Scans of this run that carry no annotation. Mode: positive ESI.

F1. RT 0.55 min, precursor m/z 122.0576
  (95.0488) 3
  (99.9498) 2
  (102.9693) 2
  (113.9614) 2
  (122.0570) 100

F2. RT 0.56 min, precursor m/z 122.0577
  (95.0488) 5
  (107.0163) 6
  (120.0874) 9
  (122.0572) 100

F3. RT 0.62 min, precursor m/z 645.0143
  (126.9104) 17
  (258.9653) 25
  (328.3956) 18
  (369.2723) 24
  (380.0429) 32
  (393.9705) 31
  (398.8972) 27
  (407.4626) 18
  (412.9970) 27
  (432.8213) 23
  (453.9865) 20
  (471.8195) 38
  (479.9236) 22
  (501.0238) 37
  (521.0074) 21
  (542.1260) 20
  (544.4416) 20
  (548.7702) 17
  (567.0253) 31
  (570.8027) 32
  (573.1010) 27
  (574.0186) 25
  (602.0308) 22
  (641.2767) 22
  (641.9581) 19
  (642.0001) 20
  (643.2173) 21
  (645.0087) 100

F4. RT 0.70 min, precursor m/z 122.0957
  (105.0691) 100
  (106.0706) 9
  (122.0961) 30

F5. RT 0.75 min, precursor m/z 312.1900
  (87.0311) 6
  (88.0384) 7
  (100.0984) 8
  (105.0331) 5
  (120.0527) 10
  (127.0365) 6
  (127.0862) 7
  (136.0384) 7
  (141.0629) 5
  (149.0568) 22
  (150.1019) 8
  (167.0305) 8
  (181.0073) 8
  (192.0298) 6
  (192.9074) 8
  (194.1136) 7
  (197.0272) 8
  (198.0446) 7
  (213.1336) 7
  (215.0915) 8
  (215.1406) 34
  (225.1142) 13
  (236.8962) 10
  (247.0856) 8
  (247.2399) 6
  (250.9470) 8
  (253.1225) 6
  (265.1495) 9
  (268.9731) 8
  (276.9017) 8
  (283.0346) 9
  (288.9452) 9
  (293.1072) 10
  (294.1371) 6
  (310.1093) 6
  (312.1923) 100

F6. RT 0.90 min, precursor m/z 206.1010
  (118.0656) 19
  (130.0677) 4
  (132.0796) 7
  (144.0800) 12
  (146.0597) 44
  (147.0618) 9
  (159.0942) 6
  (170.0597) 12
  (188.0708) 100
  (189.0740) 18

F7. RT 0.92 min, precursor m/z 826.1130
  (170.0541) 4
  (188.0666) 15
  (205.0980) 30
  (289.9384) 4
  (353.9555) 4
  (357.4341) 4
  (439.9451) 4
  (453.0493) 4
  (459.0615) 4
  (475.9968) 6
  (497.9899) 4
  (561.4146) 5
  (563.5949) 4
  (580.4384) 5
  (621.9341) 6
  (621.9603) 6
  (622.0281) 100
  (623.0391) 8
  (632.0729) 4
  (644.0057) 4
  (724.0485) 4
  (823.2614) 5

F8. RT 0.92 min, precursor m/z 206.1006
  (118.0646) 11
  (143.0720) 11
  (144.0795) 9
  (146.0597) 46
  (159.0927) 9
  (188.0406) 5
  (188.0708) 100
  (189.0746) 16

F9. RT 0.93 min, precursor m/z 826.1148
  (89.0208) 4
  (136.9244) 5
  (188.0703) 7
  (189.0736) 8
  (203.0533) 6
  (205.0961) 29
  (207.0681) 5
  (209.9814) 6
  (284.9180) 4
  (331.9596) 4
  (333.9554) 5
  (382.8836) 4
  (416.9214) 4
  (455.9883) 8
  (475.9869) 5
  (477.9837) 4
  (495.8025) 4
  (512.5657) 5
  (519.0989) 4
  (602.0139) 5
  (606.1250) 5
  (621.8793) 4
  (622.0305) 100
  (622.9749) 6
  (623.0284) 17
  (629.4900) 5
  (639.9490) 6
  (644.0079) 7
  (783.5642) 6

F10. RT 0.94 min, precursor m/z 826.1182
  (118.0688) 5
  (188.0698) 26
  (205.0960) 22
  (393.9644) 4
  (455.9911) 8
  (621.9532) 5
  (622.0278) 100
  (622.9156) 4
  (623.0390) 19
  (644.0108) 5

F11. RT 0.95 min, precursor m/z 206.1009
  (118.0637) 14
  (143.0734) 4
  (144.0802) 10
  (146.0596) 47
  (147.0642) 4
  (159.0925) 8
  (188.0705) 100
  (189.0731) 11

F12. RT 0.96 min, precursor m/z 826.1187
  (146.0621) 6
  (188.0695) 24
  (189.0674) 5
  (203.0495) 5
  (205.0963) 29
  (205.9560) 4
  (246.9243) 6
  (353.9567) 4
  (413.9841) 6
  (540.0017) 7
  (622.0241) 100
  (623.0205) 12
  (644.0019) 6

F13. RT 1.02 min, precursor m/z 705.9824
  (102.9706) 7
  (245.9343) 6
  (247.9399) 6
  (248.9877) 6
  (291.0424) 5
  (313.1368) 8
  (357.4152) 6
  (362.9750) 7
  (370.8629) 7
  (394.1101) 4
  (413.8489) 4
  (438.0331) 4
  (446.8805) 7
  (455.9876) 5
  (473.9763) 6
  (497.9734) 5
  (518.9991) 4
  (538.0142) 4
  (560.1981) 6
  (560.4406) 4
  (589.4321) 4
  (591.1448) 4
  (603.0562) 4
  (607.5423) 8
  (610.1371) 5
  (644.0034) 100
  (645.0090) 12
  (646.0214) 5

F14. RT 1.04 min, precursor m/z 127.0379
  (81.0338) 3
  (84.9582) 42
  (86.0955) 5
  (102.9805) 3
  (127.0391) 100

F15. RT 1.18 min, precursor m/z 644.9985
  (224.1012) 58
  (232.9615) 55
  (284.9659) 76
  (290.1237) 61
  (292.9269) 55
  (329.0653) 53
  (352.8273) 66
  (382.2684) 47
  (394.9027) 55
  (421.4237) 50
  (425.0342) 42
  (440.8909) 45
  (456.7624) 71
  (462.7335) 53
  (469.8033) 66
  (492.9912) 76
  (511.1863) 47
  (520.3823) 100
  (520.9264) 42
  (524.9528) 45
  (587.3690) 68
  (602.0212) 45
  (605.4981) 47
  (622.0051) 61
  (629.7419) 66
  (641.5162) 61
  (642.0104) 45

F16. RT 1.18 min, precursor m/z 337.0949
  (103.0739) 23
  (130.0642) 100
  (144.9750) 21
  (191.1159) 20
  (192.9786) 24
  (198.9317) 21
  (229.0934) 15
  (237.0661) 16
  (242.9261) 19
  (250.9399) 24
  (271.1157) 22
  (272.1615) 21
  (320.1307) 28
  (320.8734) 19

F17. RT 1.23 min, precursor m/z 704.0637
  (373.0742) 5
  (380.4585) 8
  (389.9026) 5
  (430.9218) 5
  (498.9644) 4
  (509.4553) 4
  (518.4708) 5
  (562.3851) 5
  (610.7944) 4
  (622.0373) 7
  (643.7720) 4
  (643.9529) 8
  (644.0128) 100
  (645.0176) 19

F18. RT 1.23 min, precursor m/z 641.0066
  (165.9391) 25
  (167.0198) 21
  (168.9726) 21
  (289.0038) 28
  (388.0615) 16
  (402.1179) 33
  (418.9710) 28
  (419.9760) 15
  (420.8906) 30
  (437.8574) 15
  (442.4941) 22
  (501.9222) 15
  (504.3087) 17
  (506.0695) 22
  (506.9104) 15
  (522.9458) 31
  (524.9437) 21
  (537.0403) 20
  (557.9388) 21
  (567.1040) 17
  (602.0309) 20
  (603.4555) 17
  (633.0268) 18
  (641.0032) 100

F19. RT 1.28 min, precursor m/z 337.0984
  (149.1373) 38
  (178.0111) 53
  (180.0122) 58
  (203.9715) 49
  (209.1390) 100
  (236.9299) 47
  (258.9363) 53
  (268.9465) 62
  (299.1325) 73
  (300.9712) 64
  (319.1966) 44
  (328.9300) 40
  (333.9233) 58
  (334.8709) 56
  (335.1949) 62

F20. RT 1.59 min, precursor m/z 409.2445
  (98.0595) 4
  (126.0556) 7
  (140.0710) 5
  (162.0510) 9
  (164.9846) 4
  (174.0327) 7
  (184.0080) 4
  (195.1082) 6
  (208.0656) 5
  (212.9236) 5
  (215.1050) 7
  (215.1389) 50
  (217.0837) 5
  (218.0091) 5
  (219.0309) 6
  (220.0293) 5
  (230.0374) 6
  (256.0715) 7
  (273.9593) 5
  (282.0265) 7
  (286.0873) 6
  (295.9496) 5
  (305.0423) 6
  (310.0421) 6
  (310.1754) 10
  (312.1908) 32
  (313.0760) 6
  (313.1943) 9
  (317.2099) 6
  (324.0447) 6
  (349.0288) 5
  (366.0504) 7
  (367.1061) 6
  (373.0908) 4
  (386.4635) 7
  (409.2472) 100

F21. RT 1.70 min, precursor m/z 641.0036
  (228.9730) 45
  (233.0073) 38
  (250.1598) 22
  (257.0650) 38
  (263.9429) 32
  (265.0209) 44
  (279.9405) 42
  (294.1684) 29
  (296.9586) 33
  (311.9922) 37
  (327.9268) 62
  (351.0712) 26
  (371.0800) 25
  (379.0976) 29
  (393.9696) 34
  (413.8943) 34
  (415.1565) 25
  (424.8998) 34
  (456.0242) 48
  (469.0962) 45
  (478.2170) 32
  (479.9847) 45
  (522.0107) 36
  (523.9787) 42
  (526.5381) 32
  (541.9940) 26
  (556.8697) 25
  (562.9022) 25
  (571.8165) 36
  (601.8710) 41
  (602.0272) 86
  (602.0917) 25
  (603.0417) 25
  (623.0142) 49
  (639.2854) 27
  (640.9941) 100

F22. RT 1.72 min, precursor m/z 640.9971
  (162.0582) 67
  (181.9660) 62
  (278.9027) 52
  (285.9549) 38
  (320.9429) 38
  (340.2242) 52
  (341.2285) 52
  (353.9585) 40
  (436.5327) 52
  (443.1700) 38
  (467.1346) 52
  (480.9548) 40
  (512.5273) 40
  (529.0516) 40
  (537.9933) 40
  (548.9827) 50
  (560.0914) 48
  (578.9728) 60
  (582.0058) 50
  (601.9913) 100
  (615.3789) 38
  (619.9789) 43
  (621.9505) 45
  (622.5342) 57
  (635.9543) 38

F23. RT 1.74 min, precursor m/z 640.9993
  (183.9602) 21
  (197.1256) 19
  (209.9509) 21
  (229.9121) 22
  (244.0155) 36
  (266.9303) 28
  (282.1471) 30
  (324.8917) 19
  (329.9519) 31
  (333.9375) 20
  (350.1351) 31
  (356.0280) 27
  (393.9619) 20
  (397.9668) 27
  (402.1929) 35
  (423.8429) 22
  (446.0078) 38
  (448.9266) 20
  (453.7150) 21
  (459.1940) 21
  (461.0286) 26
  (490.4120) 36
  (505.1470) 37
  (516.7900) 26
  (517.0428) 22
  (554.1006) 20
  (581.2056) 23
  (581.5501) 40
  (597.9537) 23
  (602.0158) 37
  (602.0511) 30
  (603.0392) 35
  (622.0276) 23
  (634.2795) 22
  (639.3004) 23
  (641.0008) 100

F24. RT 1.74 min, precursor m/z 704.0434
  (80.9476) 4
  (232.0969) 5
  (356.0854) 6
  (356.9394) 4
  (438.9176) 7
  (451.1149) 5
  (455.3834) 6
  (475.8221) 6
  (492.1734) 6
  (529.1365) 5
  (529.5825) 6
  (535.0278) 6
  (541.0136) 4
  (545.5694) 4
  (549.7459) 5
  (598.0175) 4
  (599.0735) 5
  (611.5478) 4
  (613.8066) 4
  (618.0067) 4
  (621.9967) 5
  (644.0092) 100
  (645.0032) 16
  (668.9340) 4
  (669.2582) 6
  (702.0388) 8

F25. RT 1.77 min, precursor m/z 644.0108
  (120.0630) 2
  (167.0251) 2
  (168.0010) 2
  (210.0117) 2
  (258.0332) 1
  (264.9771) 2
  (284.9536) 2
  (287.9460) 2
  (313.9416) 1
  (342.9471) 1
  (355.9304) 1
  (361.0630) 2
  (389.0543) 2
  (391.3584) 3
  (392.3294) 2
  (395.2563) 1
  (414.8859) 1
  (430.9508) 1
  (457.9554) 2
  (478.9645) 2
  (483.0443) 2
  (485.4809) 1
  (496.5487) 2
  (510.7111) 2
  (537.9946) 2
  (541.0980) 2
  (546.1461) 2
  (555.5497) 1
  (568.6741) 2
  (576.4937) 1
  (579.4312) 1
  (599.8751) 1
  (602.0229) 5
  (641.0049) 11
  (641.5036) 5
  (644.0118) 100

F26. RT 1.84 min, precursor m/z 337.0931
  (98.9689) 83
  (117.0252) 64
  (120.0802) 44
  (164.9269) 64
  (173.0459) 47
  (173.1350) 67
  (175.0187) 47
  (180.0170) 56
  (195.9916) 92
  (198.0960) 72
  (201.8652) 72
  (217.0131) 44
  (217.9832) 53
  (219.1455) 100
  (223.0238) 56
  (231.1402) 61
  (254.9808) 67
  (276.1179) 69
  (277.9198) 61
  (294.2385) 89
  (294.9180) 56
  (302.9419) 86
  (305.1283) 92
  (312.1970) 58
  (318.8828) 56
  (324.0118) 86
  (326.9663) 72
  (331.1726) 44

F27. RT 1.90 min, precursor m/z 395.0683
  (130.0655) 8
  (140.0468) 10
  (156.0476) 7
  (158.0624) 9
  (168.0956) 9
  (170.0504) 7
  (195.0104) 8
  (201.1255) 8
  (225.1001) 10
  (237.0525) 6
  (240.0775) 8
  (264.9347) 8
  (268.0692) 7
  (269.0899) 9
  (276.0469) 6
  (297.0884) 6
  (297.9893) 11
  (304.1988) 8
  (315.1235) 6
  (321.8580) 6
  (322.9697) 8
  (325.9415) 8
  (326.0485) 7
  (329.9414) 9
  (347.9916) 10
  (350.0502) 9
  (352.0393) 13
  (352.8762) 7
  (358.0032) 7
  (366.0083) 6
  (378.0379) 13
  (391.9204) 9
  (392.1772) 6
  (393.0612) 8
  (393.1825) 6
  (395.0675) 100

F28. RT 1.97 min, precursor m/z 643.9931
  (212.1472) 17
  (213.1067) 15
  (245.0048) 13
  (245.9355) 19
  (315.0538) 19
  (317.9418) 15
  (330.1718) 19
  (330.1971) 12
  (337.2113) 12
  (364.4481) 22
  (370.9204) 11
  (389.8809) 17
  (416.9831) 11
  (438.1416) 13
  (439.0168) 14
  (452.1838) 13
  (458.4658) 12
  (474.8758) 14
  (475.1603) 15
  (475.4608) 11
  (485.9987) 15
  (489.0071) 11
  (505.5782) 12
  (527.5925) 21
  (537.5542) 19
  (562.0157) 11
  (572.8721) 14
  (602.0192) 40
  (609.2222) 30
  (618.1132) 17
  (622.0295) 32
  (638.8823) 12
  (640.9421) 31
  (641.0027) 100
  (641.4570) 14
  (642.3030) 22

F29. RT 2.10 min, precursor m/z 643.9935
  (191.0567) 20
  (251.0013) 17
  (274.9372) 16
  (290.1198) 13
  (290.9341) 13
  (298.9382) 15
  (310.0725) 18
  (313.1128) 18
  (320.1174) 13
  (322.0291) 17
  (330.1588) 14
  (339.0100) 22
  (367.1337) 16
  (395.1407) 13
  (403.2344) 13
  (432.8513) 13
  (451.0670) 12
  (453.7674) 18
  (461.9266) 19
  (472.6650) 17
  (476.0805) 13
  (485.9527) 13
  (508.3878) 13
  (509.1809) 20
  (514.9287) 13
  (541.8212) 14
  (557.5033) 13
  (586.5333) 13
  (592.5418) 13
  (602.0242) 90
  (621.7278) 15
  (639.0072) 13
  (640.9532) 22
  (641.0037) 100
  (641.4963) 31
  (641.9957) 18

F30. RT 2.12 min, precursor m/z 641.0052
  (100.0767) 13
  (126.0587) 14
  (183.8085) 14
  (216.9267) 11
  (247.0363) 13
  (292.1212) 17
  (319.9963) 11
  (334.3798) 13
  (350.8453) 17
  (361.0321) 13
  (385.0226) 11
  (387.1577) 13
  (410.8953) 11
  (414.9891) 12
  (425.4904) 15
  (440.4986) 16
  (455.9898) 11
  (464.3923) 11
  (474.9546) 14
  (482.5154) 12
  (497.9967) 13
  (499.0759) 14
  (502.4607) 11
  (513.8464) 11
  (515.9454) 16
  (517.9979) 11
  (538.0135) 13
  (542.0013) 13
  (555.9743) 19
  (574.9933) 14
  (584.4221) 16
  (602.0210) 47
  (602.9779) 12
  (603.0247) 14
  (608.6771) 11
  (641.0000) 100

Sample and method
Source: Homo sapiens
Mass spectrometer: impact
Study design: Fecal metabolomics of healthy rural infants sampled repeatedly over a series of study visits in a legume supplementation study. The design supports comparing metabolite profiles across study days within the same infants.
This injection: method: C18 reverse phase, ESI positive, Maxis Impact HD; time: day 18; clinical group: healthy; extract: ethanol-water (9:1); material: feces
Title: Malawi Legume Study
